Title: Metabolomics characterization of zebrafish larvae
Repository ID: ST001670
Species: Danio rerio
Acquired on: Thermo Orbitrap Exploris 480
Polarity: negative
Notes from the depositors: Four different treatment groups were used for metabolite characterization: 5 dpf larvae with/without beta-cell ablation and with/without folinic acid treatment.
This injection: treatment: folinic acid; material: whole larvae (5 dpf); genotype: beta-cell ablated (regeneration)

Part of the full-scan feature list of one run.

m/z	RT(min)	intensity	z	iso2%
360.149	2.50	9.2e4	-	-
106.986	2.50	5.9e4	-	-
257.103	2.50	5.8e4	-	-
88.004	2.51	4.4e5	-	-
772.633	2.51	2.6e5	-	-
152.002	2.51	9.9e4	-	-
230.983	2.51	9.9e4	-	-
198.034	2.51	8.7e4	-	-
94.005	2.51	8.0e4	-	-
211.098	2.52	2.8e5	-	-
271.191	2.52	2.5e5	-	-
168.103	2.52	2.4e5	-	-
302.070	2.52	2.3e5	-	-
435.305	2.52	2.3e5	1	-
173.118	2.52	2.1e5	-	-
425.167	2.52	2.0e5	-	-
102.010	2.52	1.8e5	-	-
317.161	2.52	1.1e5	-	-
291.110	2.52	8.3e4	-	-
790.502	2.52	7.9e4	-	-
134.865	2.52	7.5e4	-	-
362.172	2.53	5.1e5	1	-
356.074	2.53	3.3e5	-	-
405.178	2.53	1.6e5	-	-
97.947	2.53	1.2e5	-	-
150.987	2.53	9.9e4	-	-
306.102	2.53	9.6e4	-	-
770.626	2.54	1.1e5	-	-
288.128	2.54	9.5e4	-	-
368.175	2.54	7.3e4	-	-
94.013	2.54	5.7e4	-	-
267.081	2.56	2.6e5	-	-
408.178	2.56	1.5e5	-	-
136.991	2.56	9.5e4	-	-
202.091	2.56	7.5e4	-	-
304.159	2.56	6.8e4	-	-
259.155	2.56	6.2e4	-	-
262.075	2.57	5.2e5	1	-
120.057	2.57	2.5e5	-	-
97.948	2.57	1.4e5	-	-
274.112	2.57	1.3e5	-	-
221.039	2.57	1.3e5	-	-
510.067	2.57	1.1e5	-	-
292.159	2.57	1.0e5	-	-
313.148	2.57	8.6e4	-	-
278.143	2.57	8.0e4	-	-
325.184	2.57	7.9e4	-	-
146.035	2.57	7.4e4	-	-
98.059	2.57	7.1e4	-	-
306.174	2.57	6.8e4	-	-
293.126	2.57	6.4e4	-	-
322.978	2.57	6.3e4	-	-
436.216	2.57	5.6e4	-	-
309.171	2.58	4.9e5	1	-
808.510	2.58	4.6e5	1	-
820.513	2.58	3.7e5	1	-
269.082	2.58	2.6e5	1	-
238.075	2.58	2.0e5	-	-
223.798	2.58	1.7e5	-	-
338.128	2.58	1.6e5	-	-
372.276	2.58	1.4e5	-	-
221.801	2.58	1.0e5	-	-
163.076	2.58	9.4e4	-	-
225.796	2.58	9.4e4	-	-
256.192	2.58	9.2e4	-	-
161.489	2.58	8.6e4	-	-
258.992	2.58	8.1e4	-	-
831.502	2.58	7.4e4	-	-
273.008	2.58	7.0e4	-	-
95.057	2.58	6.5e4	-	-
178.033	2.58	6.3e4	-	-
295.142	2.58	5.9e4	-	-
227.202	2.58	5.8e4	-	-
846.527	2.58	5.8e4	-	-
398.076	2.59	5.4e5	1	-
869.517	2.59	4.3e5	1	-
397.187	2.59	2.1e5	1	-
209.045	2.59	1.4e5	-	-
273.065	2.59	1.1e5	-	-
122.976	2.59	9.0e4	-	-
581.140	2.59	6.5e4	-	-
236.105	2.59	6.1e4	-	-
297.047	2.59	5.8e4	-	-
224.028	2.59	5.5e4	-	-
179.536	2.59	5.5e4	-	-
89.024	2.60	3.8e5	-	-
117.019	2.60	3.6e5	-	-
313.079	2.60	3.5e5	1	14
123.902	2.60	2.6e5	-	-
125.900	2.60	1.4e5	-	-
98.171	2.60	1.1e5	-	-
239.966	2.60	9.5e4	-	-
132.868	2.60	9.2e4	-	-
867.540	2.60	7.0e4	-	-
269.103	2.60	6.6e4	-	-
329.197	2.60	5.9e4	-	-
403.234	2.60	5.5e4	-	-
288.929	2.61	5.8e5	1	-
202.546	2.61	5.7e5	2	-
375.039	2.61	3.5e5	-	-
